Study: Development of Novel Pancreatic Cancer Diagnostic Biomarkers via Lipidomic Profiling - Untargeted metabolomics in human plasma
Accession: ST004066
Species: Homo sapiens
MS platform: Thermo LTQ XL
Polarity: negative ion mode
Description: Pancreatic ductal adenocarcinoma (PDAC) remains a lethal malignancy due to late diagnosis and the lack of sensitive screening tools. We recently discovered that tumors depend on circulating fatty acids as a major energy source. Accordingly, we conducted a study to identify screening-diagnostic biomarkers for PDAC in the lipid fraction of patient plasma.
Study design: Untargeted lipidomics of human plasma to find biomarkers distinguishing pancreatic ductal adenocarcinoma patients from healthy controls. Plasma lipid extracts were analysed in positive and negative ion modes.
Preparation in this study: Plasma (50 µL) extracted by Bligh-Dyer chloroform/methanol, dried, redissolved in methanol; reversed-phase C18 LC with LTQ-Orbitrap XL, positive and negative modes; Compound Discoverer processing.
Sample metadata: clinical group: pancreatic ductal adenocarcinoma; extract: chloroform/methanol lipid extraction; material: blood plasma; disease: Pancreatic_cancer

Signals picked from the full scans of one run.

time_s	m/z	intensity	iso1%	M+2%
464	878.587	1.8e4	-	-
469	804.573	1.1e5	45	14
475	239.066	1.6e4	-	-
476	250.144	1.2e5	-	-
476	854.588	5.2e4	48	-
479	293.175	1.3e4	-	-
480	243.196	2.4e4	-	-
480	187.133	3.6e4	-	-
486	251.147	1.9e4	-	-
486	91.004	9.5e3	-	-
487	830.588	1.0e5	51	14
501	215.160	4.3e4	-	-
501	243.159	2.2e4	-	-
513	138.019	3.1e4	-	-
514	856.603	4.5e4	42	-
519	145.087	4.8e4	-	-
519	257.211	4.7e4	-	-
520	173.118	1.2e5	-	-
520	187.133	7.0e4	-	-
520	229.180	5.8e4	-	-
520	159.102	4.9e4	-	-
520	243.191	4.8e4	-	-
520	201.113	2.1e4	-	-
520	341.305	2.0e4	-	-
521	285.242	3.8e4	-	-
522	215.164	4.7e4	-	-
522	180.973	2.8e4	-	-
524	299.258	3.3e4	-	-
524	313.274	2.7e4	-	-
524	102.957	2.2e4	-	-
524	201.149	6.4e4	-	-
524	131.071	2.7e4	-	-
524	293.175	2.4e4	-	-
533	803.625	4.6e4	51	-
533	829.640	2.4e4	-	-
538	187.129	4.2e4	-	-
538	243.191	2.8e4	-	-
542	832.603	3.2e4	53	-
544	239.066	1.6e4	-	-
550	855.656	4.0e4	56	-
562	187.133	7.0e4	-	-
562	257.211	4.7e4	-	-
562	327.289	2.8e4	-	-
562	293.175	2.7e4	-	-
562	168.989	1.9e4	-	-
564	243.159	2.1e4	-	-
565	215.160	4.4e4	-	-
565	341.305	2.0e4	-	-
569	243.192	4.5e4	-	-
569	129.976	2.2e4	-	-
569	174.956	1.9e4	-	-
572	690.600	1.9e4	-	-
573	215.164	3.7e4	-	-
577	271.227	4.2e4	-	-
577	341.305	2.1e4	-	-
578	201.113	2.0e4	-	-
583	187.097	3.6e4	-	-
583	243.159	2.4e4	-	-
583	139.007	2.0e4	-	-
592	187.133	6.5e4	-	-
592	201.113	2.4e4	-	-
603	112.985	3.1e5	-	-
603	180.972	5.5e4	-	-
603	102.957	4.7e4	-	-
603	243.191	4.4e4	-	-
603	129.976	3.8e4	-	-
603	139.007	2.4e4	-	-
607	248.960	4.1e4	-	-
607	157.012	2.5e4	-	-
611	174.956	2.2e4	-	-
612	215.164	3.5e4	-	-
612	201.113	1.8e4	-	-
615	131.071	1.6e4	-	-
618	158.978	1.8e4	-	-
618	168.989	1.7e4	-	-
623	831.655	2.9e4	49	-
625	857.671	5.3e4	54	-
636	131.071	1.6e4	-	-
638	243.159	1.8e4	-	-
641	215.160	3.3e4	-	-
641	159.102	3.0e4	-	-
641	187.097	2.7e4	-	-
641	215.128	1.8e4	-	-
644	187.133	5.0e4	-	-
644	293.175	2.0e4	-	-
644	327.289	1.5e4	-	-
644	243.196	3.1e4	-	-
644	157.011	1.9e4	-	-
652	692.616	5.0e4	42	-
652	666.601	4.2e4	-	-
653	682.588	4.2e4	71	-
653	656.572	3.6e4	-	-
668	187.103	2.9e4	-	-
668	139.007	2.3e4	-	-
669	187.133	4.6e4	-	-
669	159.102	2.4e4	-	-
669	159.013	2.4e4	-	-
669	157.011	2.2e4	-	-
672	682.588	3.1e4	-	-
678	293.175	2.3e4	-	-
